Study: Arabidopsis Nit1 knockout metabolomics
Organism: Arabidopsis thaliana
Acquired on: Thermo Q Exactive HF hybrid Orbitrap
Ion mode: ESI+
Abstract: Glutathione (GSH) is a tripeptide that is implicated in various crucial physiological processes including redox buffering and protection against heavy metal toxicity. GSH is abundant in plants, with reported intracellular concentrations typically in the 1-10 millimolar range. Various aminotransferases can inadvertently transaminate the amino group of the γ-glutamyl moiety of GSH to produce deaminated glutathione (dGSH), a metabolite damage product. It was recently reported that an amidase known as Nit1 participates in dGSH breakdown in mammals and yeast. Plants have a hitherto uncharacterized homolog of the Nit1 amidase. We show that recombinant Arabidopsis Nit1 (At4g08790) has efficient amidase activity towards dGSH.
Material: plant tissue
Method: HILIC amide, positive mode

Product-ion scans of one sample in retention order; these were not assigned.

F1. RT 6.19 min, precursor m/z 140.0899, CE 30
140.090 999
97.084 59
113.079 17

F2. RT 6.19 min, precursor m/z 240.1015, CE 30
196.064 999
240.102 378
85.029 29
86.032 22

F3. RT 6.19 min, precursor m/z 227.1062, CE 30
196.064 999

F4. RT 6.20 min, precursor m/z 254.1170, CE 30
59.061 999
254.118 11

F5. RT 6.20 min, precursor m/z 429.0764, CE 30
234.020 999

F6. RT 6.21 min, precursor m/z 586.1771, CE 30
196.064 999
391.121 65

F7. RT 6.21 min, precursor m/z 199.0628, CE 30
199.063 999
115.095 15
155.037 6

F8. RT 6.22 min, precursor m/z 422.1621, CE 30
196.064 999
227.107 101
196.043 21
105.099 15

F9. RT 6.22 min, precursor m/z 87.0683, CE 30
70.065 999
67.715 523
59.049 507
75.729 503
60.228 496
57.680 419

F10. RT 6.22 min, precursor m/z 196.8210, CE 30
101.079 999
115.095 457
100.076 376
153.041 207

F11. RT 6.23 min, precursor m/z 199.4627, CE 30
101.079 999
115.095 545
100.076 301
155.036 184
71.068 105
154.033 102
110.007 83

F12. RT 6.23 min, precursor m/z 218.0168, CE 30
114.092 999
213.897 766

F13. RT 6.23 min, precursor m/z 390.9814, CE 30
196.064 999

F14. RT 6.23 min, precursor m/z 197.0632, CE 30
197.067 999
101.079 54
115.095 26
100.076 19
153.041 9
108.011 5

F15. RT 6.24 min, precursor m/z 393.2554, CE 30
196.064 999
198.059 794
197.067 109
100.076 17

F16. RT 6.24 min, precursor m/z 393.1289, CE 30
196.064 999
198.059 796
197.067 107
100.076 15

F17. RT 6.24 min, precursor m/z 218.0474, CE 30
218.046 999
114.091 24

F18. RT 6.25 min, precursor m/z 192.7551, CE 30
79.904 999
129.436 981
115.084 980
81.219 979
76.123 906

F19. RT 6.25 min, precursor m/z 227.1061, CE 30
196.064 999

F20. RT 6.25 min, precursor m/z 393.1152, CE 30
196.064 999
198.059 772
197.067 106
100.076 13

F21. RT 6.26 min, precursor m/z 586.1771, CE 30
196.064 999
391.121 83

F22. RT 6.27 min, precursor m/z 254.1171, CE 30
59.061 999
254.117 16

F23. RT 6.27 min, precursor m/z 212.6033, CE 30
196.064 999
56.561 116
93.817 100
110.351 100
70.966 98
119.451 95
88.827 89

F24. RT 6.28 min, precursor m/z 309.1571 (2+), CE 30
279.620 999
309.157 679
225.076 475
275.091 462
280.122 192
173.052 180
202.589 124
181.049 75
151.039 66
334.165 48
276.095 36
226.079 33
59.073 31
60.081 28
104.107 24
330.110 23
180.576 22
129.026 22
173.554 20
86.096 19
203.090 16
231.065 16
315.087 15
427.137 15
260.068 15
227.597 14
126.068 14
58.065 13
73.028 12
69.902 11

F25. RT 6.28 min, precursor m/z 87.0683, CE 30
69.557 999
62.901 829

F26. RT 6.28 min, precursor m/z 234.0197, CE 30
234.020 999
216.116 15

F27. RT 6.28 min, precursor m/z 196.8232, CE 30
101.079 999
115.095 470
100.076 348
153.041 183

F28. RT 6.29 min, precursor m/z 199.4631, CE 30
101.079 999
115.095 481
100.076 307
155.037 137
110.007 96
71.068 90
154.033 75

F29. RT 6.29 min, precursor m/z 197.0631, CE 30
197.067 999
101.079 50
115.095 26
100.076 20
153.041 10
108.012 5

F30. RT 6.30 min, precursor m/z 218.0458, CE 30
218.046 999
114.091 19

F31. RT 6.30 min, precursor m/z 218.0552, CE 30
114.091 999

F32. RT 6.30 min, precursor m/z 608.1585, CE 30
218.046 999
413.102 64

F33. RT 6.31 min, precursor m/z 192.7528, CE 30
161.060 999
133.065 363
105.070 271
69.070 57

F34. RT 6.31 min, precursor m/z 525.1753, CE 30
168.066 999
150.055 783
330.118 94
312.108 15

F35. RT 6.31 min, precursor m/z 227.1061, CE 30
196.064 999

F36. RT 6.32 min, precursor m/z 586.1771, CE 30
196.064 999
391.122 50

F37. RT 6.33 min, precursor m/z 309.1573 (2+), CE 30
279.620 999
309.157 932
202.589 894
173.052 569
275.091 296
225.076 288
151.039 210
280.122 158
203.091 114
180.576 109
250.084 103
173.554 68
60.081 62
129.026 62
181.050 59
59.073 55
188.075 52
174.089 50
173.085 40
73.028 31
276.095 28
104.107 28
243.610 27
147.048 27
334.165 26
114.066 25
58.065 23
86.096 23
151.541 21
216.731 15
427.137 13
330.109 13
226.079 12
227.596 12
186.072 11
170.064 10

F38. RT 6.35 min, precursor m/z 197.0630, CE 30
197.067 999
101.079 48
115.095 23
100.076 18
153.041 8
108.011 5

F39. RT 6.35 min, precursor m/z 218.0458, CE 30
218.046 999
114.092 19

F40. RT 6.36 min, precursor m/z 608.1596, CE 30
218.046 999
413.102 80
